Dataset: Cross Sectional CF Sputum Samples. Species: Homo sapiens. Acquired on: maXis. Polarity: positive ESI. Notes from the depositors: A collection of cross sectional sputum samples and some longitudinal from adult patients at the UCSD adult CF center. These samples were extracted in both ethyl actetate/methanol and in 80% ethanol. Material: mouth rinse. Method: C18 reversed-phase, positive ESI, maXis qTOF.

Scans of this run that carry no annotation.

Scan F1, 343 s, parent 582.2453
166.1102:10.10%
169.0722:10.10%
187.0789:8.92%
229.1174:11.61%
288.9299:8.75%
320.9891:8.59%
335.2154:8.08%
357.1462:8.92%
416.8783:10.61%
421.8203:11.45%
437.1912:100.00%
437.2505:8.25%
438.1969:29.13%
439.1885:13.98%
455.1878:9.77%
479.8495:8.25%
489.1786:11.61%
489.3281:9.43%

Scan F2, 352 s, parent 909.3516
80.9495:14.71%
134.1639:10.55%
168.0581:14.01%
184.0705:9.52%
186.0934:9.34%
240.8584:10.55%
433.0077:9.52%
436.9921:11.77%
437.1947:100.00%
438.2020:17.13%
446.1614:13.32%
458.1918:11.07%
491.1157:11.42%
495.1463:11.77%
496.0135:11.07%
496.2083:9.69%
497.1736:9.86%
546.3516:9.00%

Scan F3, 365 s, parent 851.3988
175.0273:3.92%
184.0694:4.42%
190.0157:4.48%
198.8521:4.48%
207.0104:4.29%
229.1321:3.79%
243.1306:3.79%
251.1874:3.61%
266.8726:3.92%
424.6743:3.73%
431.3368:4.10%
437.1940:100.00%
437.3026:3.67%
438.1963:16.24%
439.1987:12.56%
518.1109:4.42%
641.1934:3.67%
673.3756:3.79%

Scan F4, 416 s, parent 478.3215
83.0499:7.39%
116.0561:5.91%
117.0089:8.86%
138.0574:7.95%
145.0243:6.37%
165.0304:8.98%
179.0477:8.41%
184.0700:5.91%
188.0479:7.73%
198.0569:6.02%
206.9761:6.93%
273.0354:6.14%
302.9152:7.39%
304.2383:8.41%
318.8552:6.25%
405.4501:6.82%
449.2827:6.02%
478.3216:100.00%

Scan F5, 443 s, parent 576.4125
76.9770:15.79%
119.0888:19.74%
132.9919:18.43%
140.9067:16.58%
141.0989:17.89%
156.1413:16.58%
189.0197:17.89%
204.0722:22.37%
227.9752:31.59%
230.0389:16.85%
254.1040:16.31%
258.8156:16.58%
301.1740:19.74%
324.0340:16.58%
374.0134:16.85%
393.2050:28.95%
400.1996:20.00%
576.4174:100.00%

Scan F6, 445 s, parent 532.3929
140.0713:91.04%
155.0677:85.92%
156.9473:74.38%
174.1765:76.91%
201.0535:78.23%
205.0476:71.80%
213.1072:82.08%
216.9199:100.00%
226.9440:71.80%
258.8159:70.53%
267.9035:89.77%
314.9734:83.34%
338.1041:73.06%
349.9805:73.06%
391.2390:79.49%
451.2307:74.38%
526.5713:67.95%
529.2479:83.34%

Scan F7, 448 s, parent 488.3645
130.0647:26.56%
133.0883:27.48%
135.0054:16.66%
182.9794:29.27%
217.0985:31.51%
223.1416:21.61%
224.1882:27.01%
236.9036:24.77%
244.0462:20.26%
251.0427:22.52%
305.1616:22.06%
305.2311:20.71%
346.2527:18.92%
349.2258:24.77%
407.0612:26.11%
429.1971:18.92%
486.4824:25.66%
488.3635:100.00%

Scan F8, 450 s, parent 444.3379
120.0017:11.19%
135.0008:9.52%
158.9634:12.38%
182.9794:13.57%
193.0532:9.52%
203.0936:11.90%
260.1029:14.05%
261.1235:9.52%
279.1170:9.28%
327.1872:10.24%
365.2308:8.10%
386.1516:12.38%
389.0438:11.66%
398.1859:12.14%
420.2943:9.76%
428.3367:14.28%
440.1343:9.76%
444.3382:100.00%

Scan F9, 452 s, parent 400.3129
111.0824:32.32%
132.9852:42.32%
146.0630:30.78%
164.9311:86.17%
175.0118:44.62%
186.9131:45.39%
212.9680:29.22%
216.9142:36.92%
218.9567:46.93%
230.1025:31.55%
231.0806:36.16%
265.0349:38.48%
311.2922:32.32%
332.2194:29.22%
343.2227:34.62%
361.1888:32.32%
387.8728:46.93%
400.3094:100.00%

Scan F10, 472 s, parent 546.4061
119.0890:52.20%
121.0975:46.95%
134.0119:57.40%
176.0258:42.60%
188.0264:50.45%
203.1052:41.75%
210.9277:42.60%
216.9142:39.12%
220.9469:43.48%
234.1459:54.80%
236.9590:46.95%
254.0664:41.75%
254.9544:38.27%
297.0693:37.40%
341.9460:46.10%
347.6714:40.88%
402.9849:40.00%
546.4077:100.00%

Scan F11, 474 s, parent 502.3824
135.0008:70.46%
157.0942:56.82%
159.1239:48.84%
172.0369:70.46%
190.0242:78.38%
195.9671:51.13%
244.1052:76.13%
258.0775:56.82%
265.1739:56.82%
286.0579:70.46%
310.2564:59.07%
314.1412:53.41%
373.6946:51.13%
374.0867:71.56%
403.6872:45.43%
428.9543:55.66%
445.2751:67.05%
502.3813:100.00%

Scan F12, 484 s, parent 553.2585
119.0874:4.89%
120.0918:5.51%
136.0855:2.84%
158.9636:2.67%
190.0134:4.85%
216.9127:2.67%
264.1351:3.25%
276.0835:2.63%
285.1142:2.51%
348.3575:2.47%
419.1853:17.15%
420.1759:4.81%
466.4281:2.63%
532.1747:2.71%
535.6427:3.21%
550.6279:2.80%
551.5492:3.08%
553.2563:100.00%

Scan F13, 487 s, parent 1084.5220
119.0824:7.14%
132.9852:5.46%
184.9884:4.71%
211.9104:5.80%
378.1388:5.13%
411.1990:4.96%
419.9198:4.71%
431.2838:4.87%
531.2760:12.44%
532.2796:12.44%
533.2780:4.37%
553.2571:100.00%
554.2604:17.31%
555.2705:9.50%
718.8225:4.54%
763.8389:4.62%
896.0417:4.87%
961.1577:4.87%

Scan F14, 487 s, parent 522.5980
90.9711:17.15%
147.0111:12.87%
151.0090:12.19%
162.0498:12.65%
173.0999:11.74%
198.8553:14.00%
200.8534:11.06%
219.8754:13.32%
265.1546:11.06%
268.2713:9.70%
270.3135:13.77%
310.2320:10.61%
315.0017:9.03%
336.9282:10.83%
368.3875:9.03%
390.0604:13.77%
520.2724:9.93%
522.5986:100.00%

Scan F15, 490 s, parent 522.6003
119.0695:7.23%
176.0681:8.21%
184.0218:6.74%
196.8561:5.39%
211.0028:6.62%
213.0871:5.88%
236.9284:4.66%
252.9618:4.90%
317.0941:6.37%
334.2081:7.72%
364.9579:7.60%
480.2462:5.88%
486.1893:6.62%
506.5393:5.51%
519.2541:17.29%
519.4207:6.86%
520.2594:4.66%
522.6004:100.00%

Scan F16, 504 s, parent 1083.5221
169.0412:13.56%
233.0156:10.22%
236.1639:14.73%
275.1196:11.00%
367.0151:11.40%
368.8187:11.40%
375.0910:12.57%
477.1187:10.80%
536.2682:10.41%
553.2590:100.00%
554.2637:49.51%
576.0023:10.22%
630.7270:10.80%
674.8270:10.41%
677.7220:10.41%
692.7607:11.00%
764.8996:10.41%
793.6662:10.22%

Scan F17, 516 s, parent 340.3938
163.0863:9.59%
168.0372:10.96%
177.0796:9.93%
215.0938:8.91%
241.1604:12.67%
255.1192:7.53%
296.1310:5.48%
296.1652:8.22%
303.2512:5.48%
324.3313:7.02%
338.1698:8.91%
340.3925:100.00%

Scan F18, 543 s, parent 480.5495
90.9768:21.63%
134.0234:11.40%
162.9924:14.88%
176.0673:17.21%
184.8882:16.52%
211.0720:15.34%
218.9126:15.11%
234.1215:13.72%
239.9796:13.26%
255.9425:11.40%
256.1015:13.72%
271.8978:13.72%
337.1064:11.16%
344.3875:12.32%
373.9409:11.16%
374.9218:12.79%
464.5022:11.16%
480.5486:100.00%

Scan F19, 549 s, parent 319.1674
84.0439:8.70%
95.0835:8.70%
106.0373:9.30%
122.1015:8.94%
141.0991:9.42%
184.8896:13.53%
189.1211:8.94%
192.0742:8.81%
212.0996:17.87%
213.1123:39.26%
215.0935:13.16%
236.1096:13.89%
237.1131:34.18%
238.1091:10.99%
252.1309:12.08%
261.1159:10.51%
278.1372:13.40%
319.1663:100.00%

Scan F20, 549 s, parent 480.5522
101.1153:9.82%
122.0926:9.17%
135.0031:11.79%
139.1177:9.00%
169.0825:9.33%
195.0082:8.18%
203.0201:8.84%
214.2491:11.62%
218.8919:9.33%
239.0688:8.35%
242.3040:11.29%
257.3037:8.84%
311.2951:14.40%
409.3345:9.82%
441.3573:10.80%
454.2465:9.66%
461.0166:10.64%
480.5499:100.00%

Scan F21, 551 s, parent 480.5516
114.1325:9.65%
133.0928:10.17%
151.0075:9.47%
167.0439:8.42%
168.0397:8.95%
242.2729:9.12%
245.0875:9.30%
261.9915:9.83%
270.3099:10.00%
301.8057:9.12%
329.2328:10.17%
337.0993:8.25%
352.8123:8.25%
375.4064:9.12%
400.7287:9.47%
405.2141:10.00%
432.7295:8.25%
480.5489:100.00%

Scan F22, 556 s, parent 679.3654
175.0117:21.45%
215.1403:24.65%
223.0515:55.52%
241.0595:20.84%
279.1137:48.10%
280.1133:23.85%
335.1763:49.49%
453.1279:36.67%
509.1848:100.00%
510.1831:32.06%
565.2445:30.05%
566.2452:33.47%
621.3171:98.78%
622.3192:45.09%
643.2928:55.13%
644.2950:25.24%
676.3162:22.05%
677.3241:40.09%

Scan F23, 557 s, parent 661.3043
148.0323:14.44%
160.0405:13.39%
177.0876:13.60%
200.9463:12.98%
216.9208:15.89%
223.0496:18.20%
247.1709:12.98%
271.2358:12.55%
335.1698:12.34%
453.1300:15.27%
509.1850:23.22%
510.1765:13.18%
566.2487:16.74%
621.3107:37.23%
643.1083:13.39%
643.2903:100.00%
644.2981:54.83%
645.2991:19.04%

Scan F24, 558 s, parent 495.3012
80.9582:5.72%
90.9881:10.03%
134.9998:7.35%
162.0486:5.60%
176.0652:6.07%
182.8907:7.35%
184.8947:7.70%
193.9934:5.60%
205.0503:7.00%
222.8744:6.18%
233.0214:5.60%
252.0642:5.72%
252.8728:6.18%
266.7721:9.33%
287.1347:7.23%
362.2122:8.98%
367.8989:6.88%
495.3002:100.00%

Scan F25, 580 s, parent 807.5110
108.0858:26.59%
125.0026:21.94%
207.9929:24.06%
218.9184:26.16%
219.1711:80.58%
222.1836:23.21%
262.0947:26.59%
265.2517:21.94%
310.8415:29.95%
370.1758:29.10%
371.1665:32.90%
387.1838:21.94%
444.0302:29.95%
518.7090:23.21%
544.7814:23.21%
589.3420:39.66%
645.0106:24.06%
807.5103:100.00%

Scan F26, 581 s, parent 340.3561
85.0984:10.98%
88.0745:16.27%
89.0585:10.78%
96.0880:10.98%
107.0485:12.74%
129.0665:10.00%
135.0005:11.18%
169.0769:9.61%
199.1211:10.59%
200.8247:7.26%
227.0842:10.59%
250.1170:4.90%
254.1479:9.41%
265.1344:8.43%
296.1473:11.77%
307.1296:6.47%
338.0995:7.65%
340.3568:100.00%

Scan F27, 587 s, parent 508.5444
55.0561:14.47%
89.0567:14.99%
151.1491:14.47%
168.1117:18.60%
176.0175:16.02%
183.0196:17.31%
190.9815:19.90%
200.8615:17.31%
205.1925:17.05%
205.8280:16.54%
206.8946:19.12%
216.9204:40.06%
224.0153:15.25%
226.8808:15.50%
306.9349:14.47%
371.1698:17.31%
381.1513:14.47%
508.5458:100.00%

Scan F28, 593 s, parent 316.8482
80.9458:62.21%
81.0728:57.76%
82.9432:53.32%
104.0103:58.89%
106.0414:76.66%
125.0716:100.00%
150.0759:48.88%
190.8994:60.01%
213.1125:66.65%
214.1154:57.76%
215.1027:75.54%
215.1318:54.44%
216.0981:53.32%
235.1142:81.10%
237.1088:50.00%
256.1078:60.01%
314.3282:51.12%
315.0264:62.21%

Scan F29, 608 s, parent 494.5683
115.0372:6.13%
130.1557:5.20%
134.0236:6.79%
162.9954:5.86%
176.0604:5.11%
184.8877:8.00%
232.0672:5.48%
242.2861:11.52%
242.8417:8.55%
253.9274:5.30%
271.0565:6.04%
282.9604:5.20%
337.1260:5.11%
346.7274:6.32%
352.1454:6.69%
480.8614:5.02%
492.5561:8.09%
494.5699:100.00%

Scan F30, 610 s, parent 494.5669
104.0125:5.94%
158.9614:5.27%
164.9238:6.27%
167.1420:4.35%
184.8878:6.45%
185.9363:4.69%
219.0542:4.27%
220.1825:5.11%
249.0724:6.19%
270.2727:9.70%
270.3098:5.27%
270.9615:4.52%
282.2151:4.52%
346.7865:4.35%
380.1447:4.69%
452.4815:4.77%
487.3653:5.27%
494.5672:100.00%

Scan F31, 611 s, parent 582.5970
80.9477:11.56%
87.9779:11.56%
147.0090:9.91%
175.0412:15.78%
180.0926:10.46%
196.8731:10.83%
213.1338:11.38%
221.9145:10.27%
223.9923:10.09%
231.9673:11.93%
240.9604:11.19%
254.8215:17.98%
273.9607:11.74%
281.2937:30.64%
282.2783:100.00%
283.2773:11.93%
285.2824:11.56%
299.3019:30.10%

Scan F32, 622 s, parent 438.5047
106.0679:15.78%
152.0162:19.14%
162.1296:11.24%
176.0628:40.67%
191.0119:11.72%
214.2520:11.96%
216.9199:13.39%
235.0622:10.77%
254.9337:14.59%
255.1192:11.72%
265.0995:11.96%
278.0885:15.55%
287.1314:11.24%
300.1504:11.72%
371.1549:12.68%
381.1987:11.00%
383.1691:11.24%
438.5059:100.00%

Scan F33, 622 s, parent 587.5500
80.9493:9.72%
90.9805:6.48%
95.0873:5.89%
184.9828:6.18%
210.0535:6.67%
216.9217:6.28%
218.9173:8.44%
226.9528:8.93%
233.0109:7.36%
270.8855:7.85%
272.1598:6.87%
308.2950:6.09%
311.3252:5.79%
345.2361:5.89%
459.3362:6.57%
469.4117:5.99%
571.5164:7.07%
587.5515:100.00%

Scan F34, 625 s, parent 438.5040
82.9450:7.90%
87.9778:8.31%
104.0100:9.27%
132.9875:8.17%
147.0169:8.17%
148.0132:6.68%
171.9928:7.50%
175.0224:7.76%
184.8853:8.58%
211.0375:6.81%
214.2479:8.17%
217.0373:8.86%
218.9098:7.09%
261.0276:7.63%
305.1482:6.81%
315.1854:8.99%
330.2803:8.17%
438.5058:100.00%

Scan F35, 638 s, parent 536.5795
88.0786:6.73%
104.0105:7.05%
184.8901:10.58%
216.9215:8.33%
226.9497:11.96%
239.9857:8.97%
249.0912:7.16%
279.1145:7.05%
281.2954:22.33%
282.2782:47.12%
283.2840:19.34%
284.2915:17.74%
300.3044:11.00%
379.0834:7.16%
454.5230:6.84%
520.5785:8.65%
534.5571:9.19%
536.5815:100.00%

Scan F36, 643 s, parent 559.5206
120.0085:13.78%
132.9853:17.32%
162.0135:11.02%
177.0429:12.99%
184.8805:13.39%
187.0329:14.17%
200.9538:17.13%
201.8579:12.99%
224.0100:11.42%
226.9548:27.37%
227.9577:11.22%
233.0207:12.79%
244.8454:13.98%
268.0568:12.21%
270.3171:13.39%
311.9856:13.98%
355.1021:12.40%
559.5209:100.00%

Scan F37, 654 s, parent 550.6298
83.0624:25.07%
85.1039:27.03%
90.9784:26.39%
148.0078:19.21%
165.8177:24.43%
191.0444:19.54%
200.8613:20.52%
210.1741:20.85%
218.9230:36.82%
220.9528:24.43%
233.0263:19.54%
254.2788:30.30%
270.9340:22.16%
282.3161:20.19%
482.9973:19.54%
494.5669:36.16%
534.5851:21.50%
550.6234:100.00%

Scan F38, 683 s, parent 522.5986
80.9477:4.76%
82.9451:5.15%
97.1016:5.79%
104.0086:4.60%
111.1181:4.60%
158.9677:8.48%
162.9918:5.87%
176.0629:4.76%
200.8593:4.76%
202.8930:4.76%
216.9165:5.79%
258.0429:5.15%
264.8475:4.52%
309.1304:5.47%
316.1887:5.31%
428.7574:5.55%
520.5832:9.91%
522.5986:100.00%

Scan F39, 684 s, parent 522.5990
80.9482:9.71%
87.9798:4.54%
98.9168:5.17%
128.1540:4.78%
158.9601:11.20%
162.9968:4.78%
184.9022:5.64%
190.0136:5.33%
216.0896:5.33%
220.9589:5.09%
226.9530:6.58%
227.8797:5.56%
237.0112:5.40%
365.0190:4.86%
388.1787:5.56%
484.2673:5.25%
520.5917:7.83%
522.5981:100.00%

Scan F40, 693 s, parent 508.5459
107.9702:7.51%
158.1600:7.16%
158.9611:7.51%
164.0872:9.63%
184.8911:7.98%
195.9756:7.51%
216.9270:14.67%
222.1926:7.51%
240.2661:7.98%
244.0339:9.98%
254.0515:7.16%
256.2620:12.32%
284.2935:8.22%
285.3054:7.75%
395.8730:7.28%
466.5027:7.04%
492.5127:7.28%
508.5470:100.00%

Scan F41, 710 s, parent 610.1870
149.0465:32.08%
158.9612:19.90%
216.9185:28.37%
221.0823:73.39%
239.0951:73.39%
240.0936:32.35%
285.0102:37.82%
286.0088:29.10%
299.0608:68.90%
300.0602:27.12%
301.0602:20.64%
311.2836:23.39%
344.9774:28.37%
355.0706:100.00%
356.0724:48.51%
357.0663:35.33%
415.0449:27.37%
418.9968:29.35%

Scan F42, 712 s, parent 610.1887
149.0434:34.16%
167.0524:16.27%
221.0848:17.79%
225.0400:13.23%
239.0948:47.29%
268.9781:16.70%
285.0094:50.54%
286.0095:12.37%
299.0624:40.67%
300.0606:19.96%
301.0629:17.03%
303.0181:15.30%
355.0704:100.00%
356.0742:36.45%
400.9821:12.04%
415.0405:15.83%
418.9940:18.54%
420.0017:12.79%

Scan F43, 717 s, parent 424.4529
80.9497:13.40%
87.9776:9.39%
88.0743:8.84%
98.9843:9.12%
102.0900:9.12%
104.0098:8.84%
110.9111:7.73%
141.1610:8.15%
172.1775:11.74%
184.8950:11.74%
195.9903:8.01%
200.1987:28.03%
228.2316:12.71%
233.0256:8.42%
242.8457:8.01%
256.2649:20.86%
302.1285:7.87%
424.4535:100.00%

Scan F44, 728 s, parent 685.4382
80.9459:9.75%
147.0121:11.38%
162.9960:16.59%
182.8884:9.92%
216.9197:20.81%
220.0291:11.06%
226.9504:13.99%
233.0275:11.22%
284.0179:10.41%
317.8843:9.92%
334.8411:10.41%
344.8691:9.92%
360.7738:9.92%
443.0053:10.08%
443.8216:10.08%
525.8792:11.06%
609.3978:14.31%
685.4387:100.00%

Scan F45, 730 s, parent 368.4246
104.0082:13.94%
116.9724:8.99%
133.0951:6.60%
158.1924:6.24%
162.0557:19.63%
172.1151:13.39%
175.1064:10.64%
176.0626:10.83%
184.8903:8.44%
193.9963:12.48%
230.1415:9.72%
233.0185:7.71%
265.1804:8.26%
280.1543:8.62%
320.0885:4.40%
350.3970:7.89%
358.2326:8.26%
368.4236:100.00%

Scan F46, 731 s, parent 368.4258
105.0000:5.75%
120.0522:9.65%
123.0812:12.24%
137.1113:8.16%
142.1544:12.43%
144.0855:4.82%
163.0053:9.28%
172.0895:14.10%
174.1192:7.79%
189.1160:11.13%
195.9649:4.64%
213.1135:8.16%
214.0984:7.05%
218.1284:7.79%
221.1039:7.42%
324.3322:8.72%
325.3210:11.87%
368.4279:100.00%

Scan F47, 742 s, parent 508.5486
83.0863:5.00%
88.9820:4.19%
102.8580:5.36%
116.1078:5.44%
147.0113:5.29%
176.0640:5.51%
212.1857:4.56%
256.2600:10.28%
256.3022:4.41%
284.2962:7.86%
315.1538:5.22%
330.0962:4.70%
372.0562:4.92%
435.2402:4.26%
438.4562:4.56%
466.4886:4.70%
492.5574:8.08%
508.5465:100.00%

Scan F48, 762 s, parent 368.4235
82.9505:10.17%
101.0556:14.21%
132.9899:7.48%
148.0955:11.13%
162.0514:10.56%
185.8901:8.45%
191.1030:9.79%
213.1089:10.75%
217.9492:8.45%
222.2402:7.29%
223.1213:10.36%
230.1329:9.59%
231.2289:7.48%
255.1197:13.62%
262.7456:6.91%
271.1643:9.02%
324.3259:6.91%
368.4262:100.00%

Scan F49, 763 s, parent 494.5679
90.9795:6.73%
135.0001:4.79%
138.9070:4.62%
158.9648:4.70%
183.1520:5.19%
184.8877:6.98%
195.0058:5.11%
230.9842:4.46%
233.0190:4.62%
242.2846:6.65%
242.8453:11.44%
253.8829:4.54%
256.9105:5.11%
270.3123:7.87%
300.8092:6.00%
357.1355:4.79%
492.5510:6.98%
494.5676:100.00%

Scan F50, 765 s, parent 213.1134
104.0507:11.50%
106.0515:10.50%
109.0655:10.83%
119.0585:11.33%
131.0625:23.00%
132.0667:20.50%
145.0739:25.66%
146.0873:20.17%
147.0544:10.50%
155.0667:12.50%
157.0718:10.83%
160.0983:10.67%
168.0772:12.00%
173.0940:35.50%
195.0914:14.66%
198.0948:18.01%
199.0846:12.50%
213.1117:100.00%

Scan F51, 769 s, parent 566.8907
106.9664:16.55%
124.9380:9.98%
158.9614:12.02%
182.9847:13.15%
226.9501:100.00%
244.8541:10.21%
251.9758:9.98%
255.1000:10.21%
282.2776:14.97%
292.1621:13.83%
300.8049:12.02%
310.8307:13.83%
343.1264:10.66%
371.1584:16.32%
416.1434:10.43%
429.1556:11.34%
457.3485:12.47%
466.2340:12.47%
